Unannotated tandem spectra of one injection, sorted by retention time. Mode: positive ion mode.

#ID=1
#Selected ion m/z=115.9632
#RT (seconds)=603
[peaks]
115.9630		1000,
110.9583		31,
104.9289		40,
103.0266		44,
102.9460		149,
93.0163		34,
92.9466		686,
91.9459		36,
77.9404		37,
76.9322		40,
75.9500		44,
75.9258		29,
74.9673		51,
74.9363		863
$$$$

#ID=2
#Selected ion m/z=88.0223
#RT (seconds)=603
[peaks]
86.0054		1000,
77.9974		385
$$$$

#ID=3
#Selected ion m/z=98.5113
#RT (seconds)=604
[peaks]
97.0089		355,
96.0085		963,
95.0104		59,
90.9457		59,
88.0227		31,
88.0024		145,
87.0032		1000,
86.0071		63,
77.9973		37
$$$$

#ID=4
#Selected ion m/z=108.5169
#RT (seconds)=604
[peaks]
105.0146		75,
97.0098		44,
96.0087		793,
95.0122		38,
87.0033		1000,
86.0058		77,
78.0002		72
$$$$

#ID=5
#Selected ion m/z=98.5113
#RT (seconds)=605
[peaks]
97.0090		177,
96.0081		884,
95.0116		39,
90.9462		64,
88.0215		56,
88.0029		55,
87.0034		1000,
86.0052		57,
77.9979		76
$$$$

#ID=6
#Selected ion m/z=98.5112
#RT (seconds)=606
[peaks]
97.0091		98,
96.0086		943,
95.0095		63,
90.9476		48,
88.0043		45,
87.0033		1000,
86.0048		48,
77.9985		60
$$$$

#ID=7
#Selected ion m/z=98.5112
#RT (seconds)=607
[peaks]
97.0078		49,
96.0085		895,
95.0110		63,
90.9471		69,
88.0033		52,
87.0031		1000,
86.0051		41,
77.9982		94
$$$$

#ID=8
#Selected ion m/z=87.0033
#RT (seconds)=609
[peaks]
87.0037		1000,
81.9999		235,
78.0023		268,
77.0015		530
$$$$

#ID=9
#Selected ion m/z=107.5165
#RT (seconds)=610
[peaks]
106.0151		39,
105.0161		77,
104.0152		125,
102.0215		112,
96.0073		230,
95.0115		1000,
93.0196		226,
88.9303		116,
87.0032		201,
86.0055		814,
84.0142		137,
77.0042		85
$$$$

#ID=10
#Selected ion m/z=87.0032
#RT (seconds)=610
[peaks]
87.0038		1000,
84.0136		363,
77.9992		143,
75.0093		703
$$$$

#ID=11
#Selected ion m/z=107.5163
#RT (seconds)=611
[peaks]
105.0135		148,
98.9477		105,
98.0110		71,
97.0102		84,
96.0081		86,
95.0106		1000,
93.0181		130,
88.9505		51,
88.9346		44,
87.0028		277,
86.0050		550,
84.0125		92,
80.0138		46,
77.9994		48
$$$$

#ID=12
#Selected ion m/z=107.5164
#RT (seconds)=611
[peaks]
105.0127		80,
104.0156		91,
103.9926		86,
97.1055		43,
96.9386		49,
96.0113		211,
95.0109		900,
93.0140		214,
90.9465		66,
88.9283		149,
86.0048		1000,
81.9973		40,
77.9978		106,
77.0005		160
$$$$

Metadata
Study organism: Escherichia coli
Mass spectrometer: maXis 4G
Medium: tryptic soy broth
Material: culture supernatant
Extract: solid-phase extraction, methanol eluate
Study: AMG Bloom Attack
Keywords: bacteria, cultures, bloom
